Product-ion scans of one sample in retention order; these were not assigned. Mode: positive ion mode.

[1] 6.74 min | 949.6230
496.339 999
497.341 321
518.320 203
104.104 196
184.067 146
459.243 62
515.311 53
534.299 52
866.532 51
478.549 50
402.845 46
478.341 45
555.755 45
498.343 44
353.216 44
441.383 43
519.316 42
498.874 41
243.143 40
476.269 40

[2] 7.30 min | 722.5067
184.070 999
104.103 308
579.518 208
350.264 187
578.524 165
87.041 153
291.231 151
705.497 148
178.119 146
611.267 142
133.076 140
143.096 138
124.996 136
577.514 136
121.061 134
157.087 131
194.145 131
340.316 131
434.959 131
267.188 129
720.490 127
720.619 125

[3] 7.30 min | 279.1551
149.020 999
136.927 301
91.050 163
128.056 127
154.936 117
97.095 115
121.031 115
151.066 115
219.106 111
104.057 109
162.926 109
180.951 109
191.082 105
167.083 104
111.043 102
212.098 102
74.883 100
150.026 98
218.107 98
175.147 96
161.006 94
177.163 92

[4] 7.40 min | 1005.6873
524.370 999
525.369 333
546.357 236
104.102 79
526.379 66
184.076 58
124.995 55
673.617 54
547.349 52
526.293 45
398.905 44
527.286 43
513.202 43
758.568 43
164.924 42
397.291 42
413.307 42
523.926 42
957.690 42
50.945 41
578.335 41
854.287 41

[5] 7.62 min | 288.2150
99.039 999
286.307 97
66.993 95
190.119 95
100.041 89
63.977 87
144.049 86
141.056 84
94.064 82
113.055 82
148.069 82
269.161 77
100.120 62

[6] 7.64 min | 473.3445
473.345 999
179.066 182
141.061 146
163.147 146
225.082 146
235.165 139
107.084 137
135.081 120
136.928 120
139.069 118
243.100 118
158.065 114
319.190 114
437.229 114
402.196 112
149.050 108
164.006 108
240.139 108
125.055 106
439.260 106
445.264 101
171.059 99

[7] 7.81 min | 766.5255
184.070 999
467.376 215
608.490 196
627.531 194
590.479 190
185.072 171
507.404 164
341.311 161
589.490 161
625.512 137
628.534 119
109.105 100
563.411 99
607.495 96
146.130 94
171.114 94
186.073 93
628.435 93
440.894 92
123.110 86
310.305 86
163.105 85

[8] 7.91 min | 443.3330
443.329 999
399.289 204
441.420 204
343.226 200
122.049 194
264.245 190
310.308 184
159.013 180
147.110 177
312.167 177
239.234 173
216.919 170
399.230 170
313.183 166
136.919 160
222.102 156
420.245 153
408.334 150
160.038 146
152.074 129
189.032 129
237.114 129

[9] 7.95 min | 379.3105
379.311 999
182.081 268
183.082 202
96.105 92
221.099 91
349.263 86
149.101 82
227.129 75
168.789 72
196.094 71
132.980 66
209.100 64
189.117 63
161.122 59
264.265 58
302.158 55
154.937 53
271.088 53
169.052 50
252.724 50
284.114 49
195.082 48

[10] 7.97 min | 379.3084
379.311 999
184.071 143
182.080 136
195.092 104
183.079 101
171.113 92
264.266 92
107.085 86
277.204 84
243.217 81
169.124 77
125.992 75
360.192 75
181.124 74
155.075 71
133.099 67
309.200 65
187.083 63
265.267 63
134.066 59
157.102 59
317.225 55

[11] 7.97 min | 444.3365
444.338 999
435.203 115
230.065 93
205.953 89
151.009 88
442.750 76
136.924 75
196.105 75
332.237 75
159.021 74
337.203 72
428.308 72
165.085 70
263.125 70
130.077 67
256.228 67
168.030 66
136.051 63
93.063 62
254.145 62
135.042 61
189.158 59

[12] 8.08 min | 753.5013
184.071 999
388.244 748
388.305 181
697.487 173
146.979 154
104.103 144
659.609 142
551.508 129
694.510 114
239.234 107
112.118 103
630.630 103
216.922 102
292.292 102
186.078 100
578.512 100
613.507 100
255.964 95
391.318 95
123.108 93
390.249 93
588.413 93

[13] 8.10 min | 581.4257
302.207 999
396.352 208
447.299 153
395.357 147
465.369 141
224.113 135
248.159 135
261.072 133
271.324 131
450.523 131
356.189 129
211.094 127
243.286 117
139.035 115
331.209 115
303.215 113
333.235 113
156.129 109
579.373 109
117.085 107
148.868 107
255.977 107

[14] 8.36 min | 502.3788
502.379 999
124.138 196
136.012 189
191.085 154
170.026 149
284.185 149
442.508 144
284.058 142
372.908 142
319.136 139
445.230 134
451.929 134
150.059 129
235.132 127
166.057 119
347.257 117
440.411 114
458.282 114
176.061 112
439.302 109
443.215 109
203.076 107

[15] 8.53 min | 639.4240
219.171 999
639.425 333
220.176 227
583.366 173
527.300 145
516.327 130
387.196 128
89.053 126
352.339 125
108.046 123
311.167 119
340.206 119
365.212 119
46.968 117
163.125 115
270.166 115
259.164 113
265.154 113
422.262 113
584.356 113
133.085 112
161.096 112

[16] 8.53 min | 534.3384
534.341 999
140.066 250
422.215 241
423.215 144
131.075 117
119.081 114
220.175 114
95.080 110
281.150 107
204.131 104
222.097 104
362.153 104
282.278 102
414.216 102
339.216 100
415.244 99
184.066 97
337.772 97
340.250 93
239.123 92
189.971 82
424.229 82

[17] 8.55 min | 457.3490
457.350 999
438.335 197
174.143 173
191.101 173
260.022 169
296.031 166
188.068 157
330.244 150
379.969 150
163.147 141
455.154 134
184.079 132
371.170 132
125.004 130
206.047 127
114.086 125
413.334 125
322.072 123
94.997 120
326.346 120
95.078 113
199.109 113

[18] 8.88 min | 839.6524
184.071 999
782.566 161
185.076 159
579.521 156
577.512 128
839.654 106
578.528 100
204.083 99
780.571 94
778.598 88
262.049 78
783.564 77
824.687 74
656.603 73
81.063 72
576.497 72
433.313 71
669.505 71
778.649 70
163.065 68
341.295 68
350.259 68

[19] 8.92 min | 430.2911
430.292 999
318.165 264
152.148 130
184.052 127
181.081 119
141.065 114
137.131 109
308.295 105
427.353 102
255.156 97
163.073 91
184.074 89
153.089 87
184.978 86
203.140 86
428.353 86
135.074 82
167.070 82
340.209 82
428.427 79
254.278 77
81.068 76

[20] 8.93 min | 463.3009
463.300 999
351.175 320
417.040 168
194.150 152
115.097 146
184.071 129
221.033 125
121.059 121
361.256 121
199.058 119
197.128 117
206.095 115
235.116 115
324.181 111
308.186 105
352.189 105
207.172 96
299.145 96
239.056 94
365.265 92
336.264 88
265.254 82

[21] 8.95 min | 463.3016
463.299 999
351.177 258
352.173 189
191.024 144
111.076 118
113.133 116
137.055 114
152.067 114
199.109 114
132.996 109
333.213 107
289.180 105
324.276 105
256.212 104
183.059 102
199.084 102
395.306 102
122.120 100
221.040 100
239.046 94
176.066 93
352.052 93

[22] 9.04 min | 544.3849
225.072 999
207.066 586
179.068 284
190.123 201
189.051 187
161.057 171
208.065 167
133.059 156
156.062 144
197.114 142
286.209 138
197.078 132
240.112 132
152.077 130
243.090 127
367.260 123
194.081 121
446.288 117
123.086 115
153.042 111
135.074 109
286.146 109

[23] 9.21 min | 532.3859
213.072 999
193.046 372
269.135 316
149.060 312
195.065 225
184.073 207
167.065 190
151.044 165
185.079 159
140.992 157
211.051 157
189.046 141
177.057 135
175.031 134
235.051 134
285.248 134
299.335 128
177.078 126
203.092 122
307.130 122
490.459 122
355.191 120

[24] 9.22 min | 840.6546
184.070 999
782.566 232
657.580 170
579.528 167
185.073 162
780.570 139
264.268 138
195.040 105
146.976 100
48.074 98
577.520 95
836.604 92
783.582 90
836.545 88
399.206 84
518.248 84
133.098 82
125.135 81
188.003 79
575.517 79
305.982 78
478.336 78

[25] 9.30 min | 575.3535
575.352 999
251.090 486
463.225 445
573.417 283
465.248 210
351.102 187
515.328 166
167.073 153
171.100 150
213.089 148
234.083 146
353.126 146
208.102 137
309.280 132
207.101 128
393.204 128
248.086 125
392.132 125
403.212 125
464.231 125
516.362 125
531.329 125

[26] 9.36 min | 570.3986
251.088 999
205.080 305
269.100 290
233.078 241
206.087 220
223.093 219
189.085 209
188.079 193
309.154 176
568.577 162
239.053 127
181.045 125
83.080 123
143.075 123
252.094 123
135.037 119
109.095 118
158.987 114
224.094 114
271.108 114
300.285 114
264.148 112

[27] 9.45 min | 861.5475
527.297 999
471.238 795
415.172 650
184.071 358
601.509 321
581.231 293
603.528 293
637.305 282
731.419 269
563.221 220
619.281 173
858.603 170
528.305 163
564.230 161
285.001 157
577.507 155
415.250 150
472.239 145
582.249 132
149.058 130
267.998 125
132.103 123

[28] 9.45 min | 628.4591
308.149 999
262.139 768
266.138 663
233.078 388
251.088 254
216.134 233
290.137 231
364.215 206
572.392 199
309.150 187
101.066 178
326.160 178
234.147 176
267.138 172
129.066 170
438.285 166
625.440 162
162.059 160
167.145 157
350.163 151
293.172 147
184.066 145

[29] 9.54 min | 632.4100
293.172 999
632.408 720
266.136 441
248.124 412
630.395 270
284.140 241
222.145 233
268.142 219
205.124 189
356.058 185
520.296 179
267.137 173
89.055 146
140.062 144
251.086 144
629.552 142
216.134 139
325.157 139
230.123 137
246.143 137
339.304 137
145.096 133

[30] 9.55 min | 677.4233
677.423 999
674.467 400
675.460 200
505.276 180
617.394 173
282.271 162
618.419 120
617.510 119
353.153 114
115.070 112
264.263 108
537.573 108
675.605 106
506.280 105
235.120 100
379.180 97
657.453 97
185.071 95
175.136 94
450.198 94
169.184 92
152.099 91

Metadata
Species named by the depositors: Homo sapiens
Mass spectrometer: maXis
Study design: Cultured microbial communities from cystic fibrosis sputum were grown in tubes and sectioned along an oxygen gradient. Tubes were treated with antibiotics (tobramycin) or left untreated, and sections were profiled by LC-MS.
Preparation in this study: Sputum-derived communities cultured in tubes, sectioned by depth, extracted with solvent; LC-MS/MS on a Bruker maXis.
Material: sputum culture section
Data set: 3D WinCF Tubes
